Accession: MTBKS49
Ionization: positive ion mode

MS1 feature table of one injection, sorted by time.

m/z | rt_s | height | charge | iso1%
391.277 | 656 | 2.8e1 | - | -
200.194 | 657 | 2.7e1 | - | -
124.963 | 657 | 2.4e1 | - | -
456.668 | 657 | 4.5e1 | - | -
133.929 | 657 | 2.8e1 | - | -
398.382 | 657 | 2.5e1 | - | -
297.073 | 657 | 2.4e1 | - | -
142.985 | 659 | 4.8e1 | - | -
178.990 | 659 | 3.8e1 | - | -
114.957 | 659 | 3.2e1 | - | -
200.196 | 659 | 3.1e1 | - | -
244.882 | 659 | 2.6e1 | - | -
457.171 | 659 | 2.4e1 | - | -
135.929 | 660 | 2.6e1 | - | -
142.989 | 661 | 4.4e1 | - | -
125.964 | 663 | 3.4e1 | - | -
124.960 | 663 | 2.4e1 | - | -
111.519 | 663 | 6.4e1 | - | -
102.506 | 663 | 3.3e1 | - | -
108.514 | 664 | 3.1e1 | - | -
112.515 | 665 | 3.7e1 | - | -
113.013 | 665 | 2.7e1 | - | -
187.921 | 666 | 2.9e1 | - | -
140.995 | 666 | 7.5e1 | - | -
297.076 | 666 | 2.8e1 | - | -
313.904 | 667 | 2.4e1 | - | -
284.905 | 667 | 2.8e1 | - | -
223.988 | 667 | 2.6e1 | - | -
223.983 | 668 | 2.8e1 | - | -
184.923 | 668 | 2.7e1 | - | -
133.930 | 668 | 3.1e1 | - | -
174.957 | 668 | 2.5e1 | - | -
456.674 | 669 | 4.3e1 | - | -
178.991 | 669 | 2.7e1 | - | -
158.962 | 669 | 2.7e1 | - | -
119.958 | 670 | 2.5e1 | - | -
178.986 | 670 | 3.5e1 | - | -
114.953 | 670 | 3.4e1 | - | -
135.927 | 670 | 2.9e1 | - | -
102.126 | 670 | 2.7e1 | - | -
456.665 | 671 | 3.2e1 | - | -
156.990 | 671 | 3.4e1 | - | -
284.905 | 672 | 3.5e1 | - | -
391.277 | 673 | 2.5e1 | - | -
113.016 | 673 | 2.3e1 | - | -
397.375 | 674 | 9.5e1 | 1 | 27
140.953 | 674 | 6.0e1 | - | -
108.905 | 674 | 2.4e1 | - | -
140.990 | 674 | 9.5e1 | - | -
178.988 | 674 | 2.9e1 | - | -
144.982 | 674 | 2.4e1 | - | -
142.987 | 675 | 4.7e1 | - | -
186.978 | 675 | 6.2e1 | 1 | 19
176.956 | 675 | 2.4e1 | - | -
241.883 | 675 | 2.4e1 | - | -
154.965 | 676 | 5.4e1 | 1 | 19
125.966 | 677 | 3.9e1 | - | -
284.905 | 677 | 2.8e1 | - | -
200.198 | 680 | 3.0e1 | - | -
140.986 | 680 | 1.0e2 | - | -
106.905 | 680 | 2.8e1 | - | -
140.993 | 681 | 9.8e1 | - | -
156.992 | 681 | 3.4e1 | - | -
187.919 | 681 | 2.7e1 | - | -
108.512 | 681 | 2.4e1 | - | -
243.880 | 682 | 1.0e2 | 1 | 21
140.948 | 682 | 5.2e1 | - | -
135.972 | 682 | 2.3e1 | - | -
398.386 | 683 | 4.8e1 | - | -
139.986 | 683 | 7.7e1 | - | -
457.173 | 683 | 2.9e1 | - | -
223.985 | 683 | 2.7e1 | - | -
245.878 | 684 | 5.0e1 | - | -
142.985 | 684 | 3.7e1 | - | -
141.981 | 685 | 4.1e1 | - | -
102.091 | 685 | 2.4e1 | - | -
140.951 | 686 | 6.1e1 | - | -
119.956 | 686 | 2.8e1 | - | -
144.976 | 686 | 2.4e1 | - | -
178.989 | 686 | 2.4e1 | - | -
313.904 | 686 | 2.3e1 | - | -
142.989 | 688 | 4.2e1 | - | -
125.964 | 689 | 3.3e1 | - | -
158.961 | 689 | 2.5e1 | - | -
156.989 | 689 | 2.9e1 | - | -
108.905 | 689 | 2.6e1 | - | -
186.979 | 690 | 7.2e1 | - | -
478.280 | 690 | 4.8e1 | - | -
177.052 | 691 | 6.5e1 | 1 | 16
137.963 | 691 | 4.7e1 | - | -
174.955 | 691 | 2.7e1 | - | -
112.514 | 691 | 2.5e1 | - | -
141.982 | 693 | 4.2e1 | - | -
176.957 | 693 | 2.9e1 | - | -
113.964 | 693 | 3.1e1 | - | -
398.379 | 695 | 4.3e1 | - | -
153.960 | 696 | 2.6e1 | - | -
297.076 | 696 | 2.4e1 | 1 | 23
100.959 | 697 | 3.6e1 | - | -
391.274 | 697 | 2.7e1 | - | -
133.930 | 698 | 4.0e1 | - | -
223.981 | 698 | 2.6e1 | - | -
284.907 | 698 | 2.6e1 | - | -
102.091 | 698 | 2.4e1 | - | -
140.993 | 698 | 9.5e1 | - | -
478.288 | 699 | 5.5e1 | 1 | 33
135.969 | 699 | 2.3e1 | - | -
245.875 | 699 | 5.3e1 | 1 | 29
147.932 | 700 | 9.5e1 | - | -
111.518 | 700 | 8.7e1 | - | -
113.013 | 700 | 4.5e1 | - | -
112.515 | 700 | 4.2e1 | - | -
108.514 | 703 | 3.2e1 | - | -
223.982 | 704 | 2.7e1 | - | -
116.961 | 705 | 2.9e1 | - | -
124.963 | 705 | 2.4e1 | - | -
154.965 | 706 | 5.6e1 | - | -
245.877 | 706 | 5.1e1 | - | -
188.964 | 706 | 2.7e1 | - | -
528.410 | 707 | 2.9e1 | - | -
149.023 | 707 | 4.7e1 | - | -
284.908 | 708 | 3.5e1 | - | -
141.981 | 708 | 4.3e1 | - | -
454.286 | 709 | 9.0e1 | - | -
142.987 | 709 | 3.6e1 | - | -
245.873 | 711 | 5.4e1 | - | -
141.955 | 711 | 2.7e1 | - | -
186.979 | 712 | 7.0e1 | - | -
497.331 | 712 | 6.0e1 | - | -
244.882 | 713 | 2.8e1 | - | -
139.986 | 714 | 7.6e1 | - | -
245.878 | 714 | 4.8e1 | - | -
297.075 | 714 | 2.8e1 | - | -
100.960 | 715 | 3.7e1 | - | -
455.291 | 715 | 3.1e1 | - | -
101.506 | 716 | 9.8e1 | - | -
497.339 | 717 | 5.6e1 | - | -
178.991 | 718 | 2.5e1 | - | -
113.965 | 719 | 2.6e1 | - | -
398.383 | 719 | 3.8e1 | - | -
133.974 | 720 | 5.5e1 | - | -
100.956 | 720 | 3.5e1 | - | -
174.957 | 720 | 2.6e1 | - | -
141.982 | 720 | 4.4e1 | - | -
125.964 | 720 | 2.8e1 | - | -
528.398 | 720 | 2.3e1 | - | -
245.874 | 721 | 5.2e1 | - | -
101.965 | 721 | 7.7e1 | - | -
156.990 | 722 | 2.6e1 | - | -
149.931 | 724 | 1.0e2 | - | -
108.905 | 724 | 2.7e1 | - | -
445.306 | 725 | 3.1e1 | - | -
142.989 | 726 | 4.3e1 | - | -
297.075 | 726 | 2.5e1 | - | -
124.963 | 726 | 2.4e1 | - | -
484.366 | 727 | 2.6e1 | - | -
153.958 | 727 | 2.4e1 | - | -
178.989 | 728 | 2.3e1 | - | -
100.958 | 728 | 3.5e1 | - | -
522.350 | 729 | 2.3e1 | - | -
497.333 | 729 | 5.4e1 | - | -
114.955 | 729 | 3.1e1 | - | -
245.878 | 730 | 5.8e1 | - | -
140.950 | 730 | 5.4e1 | - | -
398.377 | 730 | 3.6e1 | - | -
244.884 | 730 | 2.5e1 | - | -
391.275 | 731 | 2.9e1 | - | -
484.374 | 731 | 2.5e1 | - | -
137.965 | 732 | 3.1e1 | - | -
284.904 | 733 | 3.8e1 | - | -
391.279 | 733 | 2.8e1 | - | -
116.960 | 733 | 2.6e1 | - | -
114.958 | 733 | 2.3e1 | - | -
277.174 | 734 | 4.7e1 | - | -
119.957 | 734 | 2.4e1 | - | -
522.346 | 735 | 4.6e1 | - | -
497.330 | 737 | 4.9e1 | - | -
114.954 | 737 | 2.7e1 | - | -
397.374 | 738 | 7.2e1 | - | -
108.906 | 738 | 2.7e1 | - | -
177.051 | 739 | 7.6e1 | - | -
223.984 | 739 | 3.3e1 | - | -
144.982 | 740 | 2.6e1 | - | -
381.079 | 740 | 3.0e1 | - | -
279.153 | 741 | 7.6e1 | - | -
284.902 | 741 | 3.4e1 | - | -
186.979 | 742 | 6.3e1 | - | -
154.966 | 742 | 4.7e1 | - | -
381.075 | 742 | 4.3e1 | - | -
114.957 | 743 | 3.2e1 | - | -
278.043 | 743 | 3.5e1 | - | -
174.957 | 743 | 2.4e1 | - | -
142.989 | 744 | 4.1e1 | - | -
106.907 | 744 | 3.7e1 | - | -
448.244 | 745 | 3.2e1 | - | -
279.157 | 746 | 7.9e1 | - | -
140.954 | 746 | 4.4e1 | - | -
285.164 | 746 | 3.4e1 | - | -
301.137 | 746 | 2.3e1 | - | -
429.235 | 747 | 6.1e1 | - | -
429.229 | 747 | 6.3e1 | - | -
397.379 | 747 | 5.1e1 | - | -
503.162 | 748 | 9.7e1 | 1 | 27
188.969 | 748 | 2.4e1 | - | -
261.218 | 748 | 3.7e1 | - | -
156.988 | 748 | 2.6e1 | - | -
469.227 | 748 | 2.5e1 | - | -
313.898 | 748 | 2.4e1 | - | -
278.045 | 749 | 3.3e1 | - | -
391.276 | 749 | 3.3e1 | - | -
147.932 | 750 | 1.0e2 | - | -
137.962 | 750 | 3.6e1 | - | -
522.352 | 750 | 2.9e1 | - | -
205.080 | 750 | 3.5e1 | - | -
336.256 | 751 | 6.4e1 | - | -
448.250 | 751 | 3.3e1 | - | -
100.957 | 751 | 3.6e1 | - | -
522.343 | 751 | 2.8e1 | - | -
140.993 | 752 | 8.4e1 | - | -
429.233 | 752 | 6.6e1 | - | -
397.378 | 752 | 3.8e1 | - | -
153.957 | 752 | 2.5e1 | - | -
505.160 | 754 | 4.4e1 | - | -
142.988 | 754 | 4.0e1 | - | -
135.970 | 754 | 2.5e1 | - | -
505.166 | 754 | 4.3e1 | - | -
279.152 | 755 | 7.8e1 | - | -
276.049 | 756 | 7.1e1 | - | -
242.950 | 756 | 5.3e1 | - | -
284.905 | 756 | 3.6e1 | - | -
144.977 | 756 | 2.6e1 | - | -
186.978 | 757 | 6.0e1 | - | -
223.982 | 757 | 4.2e1 | - | -
639.278 | 757 | 2.9e1 | - | -
113.962 | 757 | 2.7e1 | - | -
261.216 | 758 | 3.3e1 | - | -
108.907 | 758 | 2.6e1 | - | -
469.229 | 758 | 2.4e1 | 1 | 29
297.075 | 758 | 2.3e1 | - | -
244.879 | 758 | 2.4e1 | - | -
301.137 | 759 | 2.9e1 | - | -
205.084 | 760 | 5.1e1 | - | -
381.080 | 760 | 3.5e1 | - | -
732.561 | 761 | 2.7e1 | - | -
150.026 | 762 | 2.4e1 | - | -
242.954 | 762 | 4.8e1 | - | -
408.259 | 762 | 3.1e1 | - | -
205.081 | 763 | 4.1e1 | - | -
261.221 | 763 | 3.0e1 | - | -
245.876 | 764 | 6.1e1 | - | -
100.956 | 764 | 3.0e1 | - | -
409.261 | 765 | 3.3e1 | - | -
124.963 | 765 | 2.3e1 | - | -
429.235 | 766 | 5.7e1 | - | -
137.964 | 766 | 3.1e1 | - | -
141.979 | 766 | 3.1e1 | - | -
187.922 | 766 | 2.6e1 | - | -
154.964 | 767 | 3.4e1 | - | -
140.991 | 767 | 9.0e1 | - | -
242.950 | 767 | 4.0e1 | - | -
133.929 | 767 | 3.1e1 | - | -
429.230 | 768 | 6.2e1 | - | -
223.985 | 768 | 3.5e1 | - | -
408.258 | 768 | 3.0e1 | - | -
114.956 | 768 | 3.0e1 | - | -
634.433 | 769 | 4.4e1 | - | -
284.908 | 769 | 3.5e1 | - | -
183.960 | 769 | 2.5e1 | - | -
177.052 | 770 | 6.7e1 | - | -
505.164 | 770 | 4.2e1 | - | -
140.987 | 771 | 9.5e1 | - | -
505.158 | 771 | 4.6e1 | - | -
154.967 | 771 | 3.1e1 | - | -
140.950 | 771 | 2.7e1 | - | -
186.977 | 772 | 7.1e1 | - | -
429.230 | 772 | 5.7e1 | - | -
590.415 | 772 | 3.7e1 | - | -
448.249 | 772 | 2.8e1 | - | -
430.242 | 772 | 2.3e1 | - | -
391.280 | 772 | 3.2e1 | - | -
683.435 | 772 | 2.6e1 | - | -
112.516 | 773 | 4.7e1 | - | -
261.217 | 773 | 3.5e1 | - | -
546.385 | 773 | 3.2e1 | - | -
223.988 | 773 | 3.0e1 | - | -
100.958 | 773 | 2.7e1 | - | -
732.551 | 773 | 3.4e1 | - | -
145.953 | 774 | 9.1e1 | - | -
590.424 | 774 | 3.8e1 | 1 | 53
140.952 | 774 | 3.5e1 | - | -
242.950 | 774 | 4.9e1 | - | -
154.965 | 774 | 3.6e1 | - | -
261.214 | 774 | 2.9e1 | - | -
141.982 | 775 | 3.3e1 | - | -
133.971 | 775 | 2.9e1 | - | -
551.358 | 775 | 2.4e1 | - | -
353.262 | 776 | 5.7e1 | - | -
551.347 | 776 | 3.5e1 | - | -
244.884 | 776 | 2.6e1 | - | -
242.953 | 776 | 2.6e1 | - | -
391.273 | 777 | 3.3e1 | - | -
590.416 | 777 | 4.1e1 | - | -
142.989 | 777 | 3.9e1 | - | -
409.259 | 778 | 3.5e1 | - | -
529.360 | 778 | 2.4e1 | - | -
463.296 | 778 | 4.2e1 | - | -
133.974 | 778 | 4.1e1 | - | -
156.989 | 778 | 2.4e1 | - | -
409.268 | 779 | 3.7e1 | - | -
139.986 | 780 | 7.4e1 | - | -
140.993 | 780 | 6.9e1 | - | -
223.984 | 780 | 4.1e1 | - | -
187.922 | 780 | 2.6e1 | - | -
458.338 | 781 | 2.9e1 | - | -
133.932 | 781 | 2.4e1 | - | -
502.359 | 782 | 3.5e1 | - | -
149.023 | 782 | 7.3e1 | - | -
142.987 | 782 | 3.6e1 | - | -
186.978 | 783 | 6.2e1 | - | -
144.978 | 783 | 3.0e1 | - | -
284.909 | 784 | 4.2e1 | - | -
656.275 | 784 | 3.0e1 | - | -
409.279 | 784 | 2.5e1 | - | -
141.983 | 785 | 3.8e1 | - | -
502.367 | 785 | 3.5e1 | - | -
101.965 | 786 | 6.1e1 | - | -
551.347 | 786 | 4.2e1 | - | -
463.295 | 787 | 4.6e1 | - | -
100.956 | 787 | 3.2e1 | - | -
261.216 | 789 | 3.6e1 | - | -
502.362 | 789 | 3.3e1 | - | -
187.923 | 789 | 2.8e1 | - | -
241.884 | 789 | 2.4e1 | - | -
309.195 | 789 | 2.3e1 | - | -
140.990 | 790 | 9.0e1 | - | -
419.269 | 790 | 2.9e1 | - | -
502.372 | 790 | 3.6e1 | - | -
114.073 | 790 | 2.3e1 | - | -
223.985 | 791 | 3.9e1 | - | -
183.961 | 792 | 2.6e1 | - | -
391.278 | 793 | 3.1e1 | - | -
297.081 | 793 | 2.9e1 | - | -
106.906 | 793 | 2.8e1 | - | -
631.388 | 793 | 2.7e1 | - | -
149.022 | 793 | 7.7e1 | - | -
186.982 | 793 | 4.8e1 | - | -
546.384 | 793 | 4.2e1 | - | -
507.319 | 794 | 5.4e1 | - | -
140.993 | 794 | 7.3e1 | - | -
354.268 | 795 | 5.5e1 | - | -
142.990 | 795 | 3.8e1 | - | -
637.257 | 795 | 2.6e1 | - | -
284.903 | 796 | 4.6e1 | - | -
284.906 | 797 | 4.1e1 | - | -
658.279 | 797 | 2.6e1 | - | -
656.270 | 797 | 3.6e1 | - | -
144.982 | 797 | 2.6e1 | - | -
140.949 | 798 | 2.4e1 | - | -
780.540 | 798 | 2.4e1 | - | -
103.958 | 798 | 2.4e1 | - | -
199.169 | 798 | 2.3e1 | - | -
639.274 | 799 | 7.2e1 | - | -
186.979 | 799 | 6.2e1 | - | -
393.266 | 799 | 2.3e1 | - | -
140.993 | 800 | 6.0e1 | - | -
106.906 | 800 | 2.5e1 | - | -
354.264 | 801 | 6.1e1 | - | -
655.268 | 801 | 5.8e1 | - | -
634.406 | 801 | 2.8e1 | - | -
261.216 | 801 | 2.5e1 | - | -
144.980 | 801 | 3.0e1 | - | -
599.392 | 801 | 2.9e1 | - | -
673.278 | 802 | 3.5e1 | - | -
599.397 | 802 | 2.8e1 | - | -
632.385 | 802 | 2.4e1 | - | -
183.958 | 802 | 2.7e1 | - | -
100.958 | 803 | 3.5e1 | - | -
633.410 | 803 | 4.4e1 | - | -
383.247 | 803 | 2.5e1 | - | -
656.275 | 804 | 3.9e1 | - | -
335.254 | 804 | 3.0e1 | - | -
284.902 | 806 | 2.9e1 | - | -
177.052 | 806 | 6.7e1 | - | -
599.410 | 806 | 3.8e1 | - | -
633.402 | 807 | 5.2e1 | - | -
657.283 | 807 | 8.1e1 | - | -
673.291 | 807 | 3.2e1 | - | -
392.267 | 808 | 3.2e1 | - | -
600.416 | 808 | 3.2e1 | - | -
671.261 | 808 | 2.4e1 | - | -
142.987 | 809 | 3.6e1 | - | -
658.284 | 809 | 3.3e1 | - | -
638.260 | 809 | 2.7e1 | - | -
199.171 | 809 | 2.6e1 | - | -
245.876 | 810 | 5.8e1 | - | -
615.392 | 810 | 3.2e1 | - | -
639.267 | 811 | 8.7e1 | - | -
633.411 | 811 | 4.8e1 | - | -
631.389 | 811 | 3.4e1 | - | -
662.423 | 811 | 2.3e1 | - | -
